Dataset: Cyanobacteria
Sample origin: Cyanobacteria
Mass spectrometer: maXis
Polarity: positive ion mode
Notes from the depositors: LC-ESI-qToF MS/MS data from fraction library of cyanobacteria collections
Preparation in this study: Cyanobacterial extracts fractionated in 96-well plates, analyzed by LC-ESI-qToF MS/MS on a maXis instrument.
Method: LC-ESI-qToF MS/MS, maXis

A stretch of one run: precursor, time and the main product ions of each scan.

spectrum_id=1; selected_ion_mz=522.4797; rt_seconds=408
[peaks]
414.296[22]
432.317[10]
433.308[10]
442.291[76]
443.292[17]
450.269[30]
451.274[12]
468.305[11]
478.264[19]
480.267[9]
486.316[36]
487.320[21]
520.225[100]
520.343[11]

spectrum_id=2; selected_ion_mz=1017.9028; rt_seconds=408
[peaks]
504.249[100]
505.250[36]
506.247[35]
507.252[6]
508.257[6]
522.292[21]
524.290[6]
536.274[62]
537.278[27]
538.271[27]
539.274[7]

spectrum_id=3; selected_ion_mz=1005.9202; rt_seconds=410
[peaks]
486.316[7]
504.080[3]
504.247[84]
505.252[38]
506.251[40]
507.268[8]
508.259[4]
520.220[9]
522.294[100]
523.298[28]
524.293[27]
525.292[13]

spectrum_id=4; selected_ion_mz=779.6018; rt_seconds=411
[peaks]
163.073[60]
167.034[100]
235.094[68]
321.175[72]
324.158[51]
459.161[81]
504.288[60]
509.173[64]
555.260[59]
577.241[62]
693.255[92]
694.256[87]
695.263[69]
735.433[57]

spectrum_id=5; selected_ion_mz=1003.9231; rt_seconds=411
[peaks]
444.217[4]
486.313[3]
504.248[95]
504.343[7]
505.252[31]
506.248[29]
507.257[14]
508.256[3]
520.221[7]
522.217[9]
522.295[100]
523.296[27]
524.289[34]
525.293[14]

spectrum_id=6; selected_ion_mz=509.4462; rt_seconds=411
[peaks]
164.106[7]
192.102[6]
193.103[3]
447.228[6]
450.277[3]
470.303[3]
488.300[3]
490.305[3]
506.249[100]
507.252[66]

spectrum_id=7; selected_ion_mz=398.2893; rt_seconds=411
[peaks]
68.997[49]
133.098[46]
218.107[46]
271.154[100]
281.101[49]
310.171[45]
315.114[46]
329.178[48]
352.170[53]
352.944[51]
364.107[88]
371.008[68]
396.111[83]
398.294[52]

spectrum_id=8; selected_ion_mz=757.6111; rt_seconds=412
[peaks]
149.022[25]
217.082[15]
235.095[35]
321.166[33]
383.110[42]
384.116[13]
469.184[16]
555.259[35]
556.266[23]
653.258[38]
654.253[17]
739.331[100]
740.331[49]
741.331[22]

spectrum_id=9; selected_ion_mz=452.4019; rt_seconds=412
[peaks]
109.064[67]
142.038[52]
147.042[62]
158.011[54]
180.083[57]
200.081[56]
239.139[59]
305.183[67]
398.139[99]
412.239[62]
422.679[53]
426.320[64]
449.245[100]
450.226[74]

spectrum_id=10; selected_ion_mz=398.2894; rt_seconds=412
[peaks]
110.976[42]
149.025[41]
177.108[38]
218.099[51]
228.126[41]
257.124[44]
271.133[43]
277.113[38]
340.113[40]
341.244[47]
364.120[39]
381.312[48]
386.173[44]
396.110[100]

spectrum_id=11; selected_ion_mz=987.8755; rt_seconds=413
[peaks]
504.248[100]
505.250[37]
506.250[32]
507.249[10]
508.260[6]

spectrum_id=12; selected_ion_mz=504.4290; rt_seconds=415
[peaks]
164.106[28]
215.063[27]
246.104[47]
444.229[57]
451.282[51]
452.273[70]
453.283[38]
468.309[26]
469.309[20]
470.284[24]
483.306[25]
484.302[100]
485.303[26]
502.312[34]

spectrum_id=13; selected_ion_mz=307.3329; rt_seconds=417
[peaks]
126.882[27]
130.024[36]
193.190[31]
204.153[28]
246.038[24]
248.102[31]
253.107[29]
259.056[28]
269.876[26]
275.175[29]
275.201[26]
305.154[22]
305.208[100]

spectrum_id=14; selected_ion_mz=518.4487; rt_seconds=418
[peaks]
136.111[24]
164.107[95]
192.100[100]
442.296[51]
444.223[86]
446.225[29]
452.238[42]
462.320[24]

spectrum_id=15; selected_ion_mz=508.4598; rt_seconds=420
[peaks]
150.089[4]
192.099[6]
225.092[3]
236.204[4]
353.674[3]
434.239[4]
439.228[3]
446.219[4]
464.045[3]
472.306[5]
475.313[3]
496.843[4]
505.252[40]
506.257[100]

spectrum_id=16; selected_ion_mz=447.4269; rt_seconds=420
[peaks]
109.102[45]
119.087[51]
145.064[100]
242.112[44]
297.200[46]
313.199[53]
335.143[59]
343.111[48]
371.343[50]
399.691[47]
416.696[59]
428.654[47]
444.221[97]
445.230[65]

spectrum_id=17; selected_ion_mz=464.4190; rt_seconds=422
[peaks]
109.100[14]
145.062[25]
176.106[14]
202.080[13]
308.143[11]
342.673[10]
365.195[10]
418.252[55]
426.258[9]
436.259[10]
440.747[9]
450.276[19]
461.258[30]
462.252[100]

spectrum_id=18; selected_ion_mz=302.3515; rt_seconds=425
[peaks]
71.063[85]
105.072[92]
138.086[76]
151.109[84]
172.112[79]
223.096[77]
233.121[82]
241.103[87]
245.111[95]
249.106[76]
281.147[95]
285.119[90]
300.210[77]
300.327[100]

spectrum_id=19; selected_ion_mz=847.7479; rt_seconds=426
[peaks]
136.085[82]
151.070[91]
159.118[100]
197.134[87]
220.938[98]
231.048[95]
236.142[93]
318.160[82]
341.240[89]
363.227[82]
443.256[91]
476.254[89]
781.589[98]
845.420[95]

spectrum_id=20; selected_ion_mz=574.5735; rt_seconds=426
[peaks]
131.099[10]
152.075[10]
204.062[13]
206.113[11]
222.145[10]
250.140[12]
251.145[12]
290.175[11]
316.186[11]
318.165[100]
319.167[21]
338.200[10]
504.240[12]
517.142[10]

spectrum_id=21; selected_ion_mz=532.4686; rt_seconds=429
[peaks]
90.045[27]
163.061[28]
199.045[27]
244.919[34]
417.312[46]
440.893[35]
472.254[100]
473.261[43]
474.260[56]
495.230[40]
527.621[30]
529.254[43]
530.261[29]
530.340[32]

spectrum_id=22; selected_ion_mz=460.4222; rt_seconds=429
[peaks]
96.103[66]
309.111[58]
333.158[49]
339.141[52]
384.194[48]
390.656[44]
396.186[44]
405.264[51]
426.260[51]
435.706[50]
438.723[44]
444.368[59]
457.245[47]
457.283[100]

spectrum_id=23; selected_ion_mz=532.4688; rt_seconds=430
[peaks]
148.109[29]
229.122[31]
361.156[28]
409.698[28]
417.310[43]
418.316[39]
453.242[40]
472.256[100]
473.274[48]
474.253[43]
484.283[33]
529.438[28]
530.258[59]
530.279[57]

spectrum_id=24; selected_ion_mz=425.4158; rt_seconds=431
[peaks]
120.090[34]
287.143[36]
288.924[80]
311.251[82]
364.201[45]
383.075[35]
391.221[40]
391.794[40]
392.226[100]
394.225[32]
396.228[50]
416.241[35]
422.764[51]
423.295[36]

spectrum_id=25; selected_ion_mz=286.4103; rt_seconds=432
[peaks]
102.941[26]
104.868[32]
109.110[24]
131.047[29]
131.085[33]
141.126[28]
146.115[26]
193.096[27]
217.063[25]
218.066[34]
237.122[30]
270.881[24]
277.136[25]
284.330[100]

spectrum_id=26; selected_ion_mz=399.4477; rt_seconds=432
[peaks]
51.901[65]
138.091[61]
157.096[96]
164.084[63]
178.033[62]
181.100[66]
187.110[82]
225.164[83]
229.159[100]
268.160[62]
283.214[62]
293.222[91]
311.236[95]
357.238[61]

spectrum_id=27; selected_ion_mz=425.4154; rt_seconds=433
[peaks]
120.070[67]
122.058[55]
131.047[73]
133.059[54]
271.202[61]
288.919[79]
313.202[58]
321.039[64]
347.185[56]
355.225[60]
377.701[56]
377.883[58]
392.223[100]
423.262[60]

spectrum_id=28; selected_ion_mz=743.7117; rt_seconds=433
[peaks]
221.151[9]
226.946[11]
273.141[27]
274.144[17]
355.193[8]
356.186[11]
365.204[14]
370.208[20]
381.199[73]
382.212[10]
396.227[100]
397.227[16]
398.232[9]
421.234[19]

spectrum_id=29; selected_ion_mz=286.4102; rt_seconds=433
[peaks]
101.008[22]
140.046[23]
166.864[25]
179.060[28]
209.148[33]
240.020[26]
242.930[28]
251.200[22]
252.121[26]
268.118[26]
269.812[31]
277.124[38]
284.281[26]
284.332[100]

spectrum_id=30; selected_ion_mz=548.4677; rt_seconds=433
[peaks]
142.060[70]
161.058[100]
233.046[58]
245.118[67]
256.093[60]
328.021[60]
357.182[62]
401.221[64]
430.298[74]
452.279[70]
460.256[79]
461.259[62]
464.191[63]
546.301[62]

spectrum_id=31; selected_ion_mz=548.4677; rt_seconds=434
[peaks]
158.961[68]
159.114[54]
207.175[60]
327.121[57]
336.148[56]
381.959[52]
441.345[52]
445.158[54]
448.658[53]
460.267[54]
462.418[57]
490.257[52]
546.283[69]
546.348[100]

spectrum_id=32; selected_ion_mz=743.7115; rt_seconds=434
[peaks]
273.141[18]
302.258[11]
355.186[12]
365.206[21]
370.210[12]
381.206[41]
382.206[12]
396.224[100]
397.232[21]
398.237[16]
449.826[11]
478.873[11]
589.348[13]
698.416[13]

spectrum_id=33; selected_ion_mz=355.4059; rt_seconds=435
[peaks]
114.897[49]
137.097[46]
175.130[56]
220.935[100]
234.034[58]
258.096[45]
283.151[64]
288.923[65]
313.169[47]
318.196[59]
331.199[56]
339.337[54]
346.700[49]
353.154[48]

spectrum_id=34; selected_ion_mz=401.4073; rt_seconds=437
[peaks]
163.150[10]
204.149[12]
211.069[8]
218.034[8]
252.039[8]
269.222[12]
281.136[8]
288.916[10]
308.153[8]
311.234[11]
312.236[8]
383.719[15]
399.267[11]
399.308[100]

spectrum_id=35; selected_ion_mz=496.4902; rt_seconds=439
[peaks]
145.065[12]
199.051[55]
200.055[11]
201.050[17]
226.953[18]
230.092[43]
232.089[13]
408.224[17]
464.293[100]
465.295[39]
466.292[51]
467.292[21]
494.299[98]
494.567[27]

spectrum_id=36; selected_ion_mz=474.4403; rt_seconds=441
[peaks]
129.014[77]
151.093[91]
152.144[68]
180.145[61]
185.075[69]
197.185[65]
216.117[79]
271.068[79]
279.204[63]
338.175[68]
338.241[69]
386.691[73]
422.282[100]
444.299[65]

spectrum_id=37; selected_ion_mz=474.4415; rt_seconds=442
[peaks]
180.136[67]
226.127[35]
239.232[39]
255.965[35]
265.145[48]
293.201[100]
294.216[36]
327.186[38]
348.837[37]
401.791[40]
422.279[88]
424.298[63]
472.254[58]
472.311[44]

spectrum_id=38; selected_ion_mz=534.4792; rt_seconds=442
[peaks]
159.121[30]
174.094[36]
243.001[27]
262.114[27]
263.122[35]
350.679[24]
353.195[31]
416.262[24]
440.685[31]
469.224[26]
490.878[26]
494.668[25]
532.279[100]
532.792[25]

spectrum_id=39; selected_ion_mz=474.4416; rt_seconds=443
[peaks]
217.055[38]
226.948[51]
293.202[50]
397.193[42]
413.248[52]
422.283[56]
423.293[53]
424.273[46]
440.290[74]
442.289[53]
454.310[44]
471.293[40]
472.263[100]
472.307[54]

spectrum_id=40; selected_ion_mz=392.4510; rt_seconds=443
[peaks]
164.104[17]
221.173[35]
222.171[31]
236.161[16]
250.177[45]
263.176[20]
264.189[21]
290.206[30]
293.207[100]
294.209[18]
345.213[17]
374.300[52]
376.311[19]
390.274[15]

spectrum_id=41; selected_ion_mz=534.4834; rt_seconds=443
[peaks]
142.074[11]
148.075[10]
174.087[12]
192.122[11]
208.131[9]
210.119[11]
251.869[12]
282.173[11]
380.701[11]
497.200[10]
504.315[11]
529.765[11]
531.382[15]
532.315[100]

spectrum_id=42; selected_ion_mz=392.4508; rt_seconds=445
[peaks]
150.086[16]
192.137[15]
221.175[100]
222.180[24]
236.159[28]
237.160[14]
238.176[20]
250.175[73]
262.175[13]
290.206[23]
293.208[93]
294.210[18]
374.301[45]
375.306[25]

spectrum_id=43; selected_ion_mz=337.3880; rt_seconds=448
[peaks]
121.102[61]
136.981[69]
137.100[61]
142.129[77]
149.128[56]
206.081[63]
226.211[64]
286.935[70]
305.262[56]
309.176[60]
314.799[61]
319.298[100]
324.164[58]
335.253[61]

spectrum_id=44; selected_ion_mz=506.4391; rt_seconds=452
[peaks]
164.107[12]
210.119[5]
245.088[5]
262.077[5]
280.190[6]
304.185[5]
401.310[5]
434.252[5]
444.224[5]
446.227[7]
448.305[6]
466.210[5]
478.274[8]
504.249[100]

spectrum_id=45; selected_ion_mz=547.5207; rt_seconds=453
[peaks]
116.859[23]
180.093[18]
183.088[21]
188.078[21]
231.131[19]
266.109[19]
367.158[22]
394.273[22]
482.199[25]
505.340[20]
515.294[100]
517.294[22]
540.824[21]
544.816[21]

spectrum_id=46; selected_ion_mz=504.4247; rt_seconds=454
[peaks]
97.031[38]
115.142[35]
164.104[84]
189.128[38]
240.108[37]
251.126[71]
252.134[72]
306.888[38]
320.277[37]
365.200[35]
396.743[39]
398.298[64]
501.336[53]
502.307[100]

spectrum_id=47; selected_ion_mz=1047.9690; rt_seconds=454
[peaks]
532.280[47]
533.280[27]
534.293[100]
535.294[37]
536.293[36]
537.294[10]
538.298[7]

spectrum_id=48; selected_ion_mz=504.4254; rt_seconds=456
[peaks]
152.951[72]
153.049[74]
172.038[68]
192.099[100]
196.996[74]
235.123[70]
241.111[77]
337.705[91]
364.691[74]
396.244[72]
398.266[96]
409.850[68]
468.748[76]
473.283[70]

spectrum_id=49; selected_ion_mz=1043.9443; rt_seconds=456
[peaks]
532.280[100]
533.283[29]
534.282[34]
535.280[9]
536.289[5]

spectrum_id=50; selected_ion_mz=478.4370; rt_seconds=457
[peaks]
141.069[4]
148.052[4]
189.005[5]
211.145[4]
302.160[4]
307.143[4]
322.147[5]
364.297[4]
381.153[5]
390.117[5]
445.329[5]
450.238[7]
475.273[37]
476.271[100]

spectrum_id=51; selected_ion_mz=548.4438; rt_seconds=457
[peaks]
159.080[7]
230.162[7]
261.147[6]
292.127[9]
359.180[8]
411.880[7]
436.282[7]
450.291[7]
485.268[7]
486.276[36]
487.275[15]
488.276[16]
541.192[7]
546.296[100]

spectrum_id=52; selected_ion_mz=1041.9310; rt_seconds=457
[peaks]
532.279[100]
533.282[37]
534.282[30]
535.284[14]
536.288[6]

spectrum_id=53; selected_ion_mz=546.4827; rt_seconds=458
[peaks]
115.100[16]
136.082[16]
159.076[23]
404.668[17]
436.279[27]
450.303[19]
475.280[20]
476.270[37]
481.013[19]
486.273[100]
487.277[41]
488.272[53]
499.301[21]
543.317[17]

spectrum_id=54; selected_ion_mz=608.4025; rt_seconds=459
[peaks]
138.058[13]
249.140[13]
353.232[13]
490.236[18]
532.167[13]
554.251[19]
555.305[17]
569.350[14]
588.314[12]
589.293[12]
589.363[14]
605.311[75]
606.194[100]
606.320[15]

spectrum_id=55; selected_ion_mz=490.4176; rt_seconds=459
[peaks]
94.961[31]
163.070[34]
246.156[33]
255.080[29]
291.013[31]
293.295[29]
295.720[30]
364.704[29]
380.118[33]
431.254[28]
436.285[29]
454.281[28]
488.087[29]
488.250[100]

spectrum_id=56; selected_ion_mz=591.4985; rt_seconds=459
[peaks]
143.080[49]
244.906[53]
250.124[74]
290.199[53]
409.695[56]
432.726[51]
503.220[53]
506.232[49]
563.286[50]
573.278[78]
573.366[52]
575.278[69]
589.397[97]
589.446[100]

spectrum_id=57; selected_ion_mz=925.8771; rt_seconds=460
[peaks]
474.274[100]
475.277[30]
476.272[35]
477.274[7]

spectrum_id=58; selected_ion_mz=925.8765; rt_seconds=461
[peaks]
474.273[100]
475.277[37]
476.272[27]
477.275[17]
922.008[7]
923.007[4]

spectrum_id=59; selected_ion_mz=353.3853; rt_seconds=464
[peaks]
112.022[35]
192.069[34]
194.129[36]
221.139[34]
252.963[34]
275.146[34]
278.249[37]
307.300[34]
313.141[34]
324.158[34]
335.290[53]
336.296[100]
336.758[34]
351.248[66]

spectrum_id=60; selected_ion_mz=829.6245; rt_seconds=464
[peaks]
158.968[36]
221.151[36]
226.952[40]
315.134[40]
321.165[92]
322.170[68]
422.879[49]
474.276[43]
476.275[56]
525.014[36]
557.307[50]
743.271[100]
757.858[39]
801.434[51]

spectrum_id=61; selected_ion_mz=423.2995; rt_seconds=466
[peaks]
149.023[72]
169.041[92]
184.061[46]
189.133[49]
217.085[100]
222.991[97]
235.098[47]
277.081[46]
349.143[46]
352.994[94]
371.007[67]
380.114[84]
389.119[50]
391.228[67]

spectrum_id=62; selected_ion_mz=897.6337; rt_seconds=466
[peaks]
228.961[8]
237.160[9]
241.154[11]
266.115[11]
301.108[9]
406.208[9]
446.253[8]
465.300[8]
471.238[9]
532.376[8]
829.339[100]
830.344[53]
831.342[21]
883.462[9]

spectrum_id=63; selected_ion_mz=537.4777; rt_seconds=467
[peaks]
164.105[17]
173.070[8]
174.056[8]
279.122[9]
485.294[19]
486.296[8]
487.293[8]
503.297[13]
504.315[8]
505.307[9]
517.319[14]
518.321[8]
534.284[100]
535.286[94]

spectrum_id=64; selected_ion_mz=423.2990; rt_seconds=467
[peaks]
109.101[45]
149.021[100]
157.050[42]
169.044[37]
184.054[41]
217.084[49]
219.091[40]
321.163[47]
353.270[47]
355.006[45]
384.293[51]
420.303[41]
421.332[42]
421.743[66]

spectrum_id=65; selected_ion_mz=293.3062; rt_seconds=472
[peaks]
97.989[27]
160.126[32]
167.135[26]
177.112[29]
181.154[25]
214.920[29]
226.951[100]
254.117[26]
261.044[28]
275.151[31]
276.211[29]
284.132[26]
284.159[29]
291.191[35]

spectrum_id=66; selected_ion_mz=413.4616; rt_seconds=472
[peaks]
99.961[39]
128.894[34]
143.089[51]
215.101[42]
243.139[36]
252.000[42]
280.164[36]
290.802[42]
295.195[100]
313.202[80]
369.229[50]
369.714[36]
369.745[40]
376.312[90]

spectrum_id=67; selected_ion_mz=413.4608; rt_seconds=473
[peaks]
112.988[61]
216.139[53]
290.703[59]
295.193[64]
313.203[63]
331.218[100]
349.224[52]
354.266[82]
357.226[53]
369.224[61]
376.309[64]
381.309[54]
387.240[98]
411.332[56]

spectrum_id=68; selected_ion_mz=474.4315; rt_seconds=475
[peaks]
157.192[4]
176.108[5]
198.090[4]
313.285[5]
325.068[4]
341.119[4]
343.870[4]
346.672[4]
387.195[4]
427.760[4]
430.201[7]
436.268[5]
437.284[7]
472.258[100]

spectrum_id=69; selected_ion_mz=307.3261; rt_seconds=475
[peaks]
105.074[42]
120.044[31]
132.085[40]
133.983[30]
175.147[26]
181.121[33]
208.062[41]
256.119[28]
259.238[60]
260.241[27]
286.117[33]
296.136[45]
305.155[100]
305.243[28]

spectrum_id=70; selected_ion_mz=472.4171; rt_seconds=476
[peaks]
145.063[79]
238.081[62]
268.135[53]
292.129[61]
387.202[100]
415.229[66]
430.207[83]
432.231[81]
435.270[76]
436.278[74]
437.279[59]
452.299[67]
470.291[57]
472.420[54]

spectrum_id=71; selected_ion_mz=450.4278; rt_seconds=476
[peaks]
145.064[42]
168.055[8]
176.108[22]
186.068[10]
212.080[22]
214.084[10]
224.204[8]
233.138[9]
353.267[9]
418.248[100]
419.252[28]
420.249[26]
421.270[13]
422.259[8]

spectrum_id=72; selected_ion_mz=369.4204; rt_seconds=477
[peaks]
101.002[78]
130.085[76]
173.098[74]
295.216[95]
296.191[98]
302.259[78]
304.300[74]
325.818[86]
326.260[100]
327.233[81]
327.271[97]
342.200[91]
345.195[86]
351.252[84]

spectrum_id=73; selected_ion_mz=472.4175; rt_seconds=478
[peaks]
169.096[52]
176.107[63]
221.132[60]
255.229[50]
304.249[100]
332.124[53]
382.285[60]
398.224[54]
429.206[53]
436.289[65]
448.725[67]
453.255[60]
456.280[53]
470.873[50]

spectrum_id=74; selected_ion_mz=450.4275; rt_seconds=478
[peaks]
145.062[30]
146.069[10]
152.071[12]
165.083[9]
169.040[16]
171.038[9]
176.105[25]
238.216[10]
328.907[10]
356.196[9]
418.251[100]
419.253[34]
420.257[28]
421.261[21]

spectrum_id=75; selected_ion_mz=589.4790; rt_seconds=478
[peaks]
80.970[5]
210.120[6]
242.160[6]
282.171[5]
304.260[86]
305.264[100]
306.268[16]
307.223[11]
307.262[10]
309.204[8]
340.150[5]
551.771[6]
562.871[6]
573.277[7]

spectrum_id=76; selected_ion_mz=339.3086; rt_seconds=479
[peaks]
163.151[45]
179.125[47]
180.127[36]
207.148[34]
257.114[51]
259.285[40]
279.194[100]
280.197[80]
283.284[39]
288.181[32]
301.250[33]
301.772[44]
313.189[33]
337.655[37]

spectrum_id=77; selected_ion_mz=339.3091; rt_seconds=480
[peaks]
49.902[6]
75.926[7]
121.065[6]
123.116[6]
132.088[6]
197.024[6]
257.146[6]
273.115[6]
279.192[100]
280.195[17]
295.729[6]
296.750[6]
321.126[7]
337.269[20]

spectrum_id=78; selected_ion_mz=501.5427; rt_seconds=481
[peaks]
131.006[44]
164.105[79]
172.084[51]
178.069[51]
201.123[48]
226.978[43]
235.075[50]
350.757[44]
353.681[49]
363.766[100]
369.244[45]
441.253[68]
444.214[100]
445.223[46]

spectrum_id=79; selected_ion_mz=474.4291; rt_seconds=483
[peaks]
148.973[7]
171.097[8]
264.082[7]
267.172[7]
292.130[7]
293.216[7]
300.194[7]
313.210[11]
323.137[7]
391.294[7]
444.700[8]
472.259[100]
472.332[10]
472.378[9]

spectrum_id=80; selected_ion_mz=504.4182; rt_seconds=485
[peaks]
107.091[45]
156.136[52]
164.106[100]
184.049[89]
192.101[76]
318.195[38]
393.047[39]
394.204[41]
445.226[49]
454.268[41]
463.364[40]
501.336[87]
501.374[77]
502.359[98]

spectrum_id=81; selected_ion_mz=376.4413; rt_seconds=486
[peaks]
116.060[50]
131.001[54]
159.109[49]
247.750[67]
265.248[53]
273.852[50]
275.164[63]
308.009[47]
313.167[47]
324.269[75]
339.218[47]
339.288[78]
374.216[100]

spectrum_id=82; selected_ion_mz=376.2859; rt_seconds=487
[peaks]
132.949[72]
133.096[72]
180.093[64]
187.076[62]
209.892[71]
295.227[62]
300.253[77]
309.705[83]
329.117[75]
329.146[70]
340.098[81]
341.222[86]
357.237[67]
374.215[100]

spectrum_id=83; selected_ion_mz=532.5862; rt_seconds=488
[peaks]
95.082[84]
107.969[74]
164.105[88]
194.113[74]
194.933[79]
244.121[79]
258.181[81]
265.033[82]
322.213[100]
325.714[88]
415.195[82]
482.787[79]
529.310[84]
529.993[89]

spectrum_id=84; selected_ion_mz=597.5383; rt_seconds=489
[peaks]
155.079[78]
159.087[100]
209.122[75]
226.943[71]
275.171[73]
278.076[86]
322.094[71]
336.052[71]
369.307[84]
377.240[84]
503.707[86]
511.207[84]
542.991[76]
595.294[94]

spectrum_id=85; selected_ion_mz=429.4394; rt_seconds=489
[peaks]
100.076[74]
197.116[85]
213.924[80]
225.106[62]
226.950[100]
261.160[68]
268.100[62]
287.202[83]
289.243[62]
328.227[65]
335.199[88]
341.234[66]
408.809[68]
424.511[66]

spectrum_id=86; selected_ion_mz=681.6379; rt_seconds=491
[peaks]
100.011[40]
352.200[40]
352.702[40]
379.284[88]
450.276[38]
468.285[46]
527.315[56]
589.348[52]
603.376[68]
621.394[100]
622.396[44]
663.404[46]
678.384[43]
679.423[85]

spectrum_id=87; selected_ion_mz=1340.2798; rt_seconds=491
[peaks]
681.411[100]
682.414[42]
683.417[13]

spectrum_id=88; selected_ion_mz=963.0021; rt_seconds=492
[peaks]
158.964[5]
305.169[17]
419.325[5]
527.307[12]
589.343[10]
603.380[8]
604.378[11]
681.204[8]
681.410[100]
682.416[62]
683.419[17]
713.529[6]
749.761[7]
960.500[6]

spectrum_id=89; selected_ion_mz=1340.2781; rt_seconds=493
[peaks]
681.411[100]
682.415[47]
683.420[15]

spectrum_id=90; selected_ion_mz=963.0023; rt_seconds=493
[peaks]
167.066[7]
185.130[8]
211.117[7]
226.955[25]
274.146[7]
281.192[7]
305.174[14]
418.206[7]
431.164[8]
527.316[11]
681.406[100]
682.414[29]
683.417[17]
687.383[9]

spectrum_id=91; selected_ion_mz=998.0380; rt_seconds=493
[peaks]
163.019[11]
226.942[10]
337.093[20]
339.194[36]
340.199[15]
364.227[11]
388.188[10]
471.090[10]
525.397[12]
594.080[12]
681.408[100]
682.417[42]
683.412[29]
729.861[11]
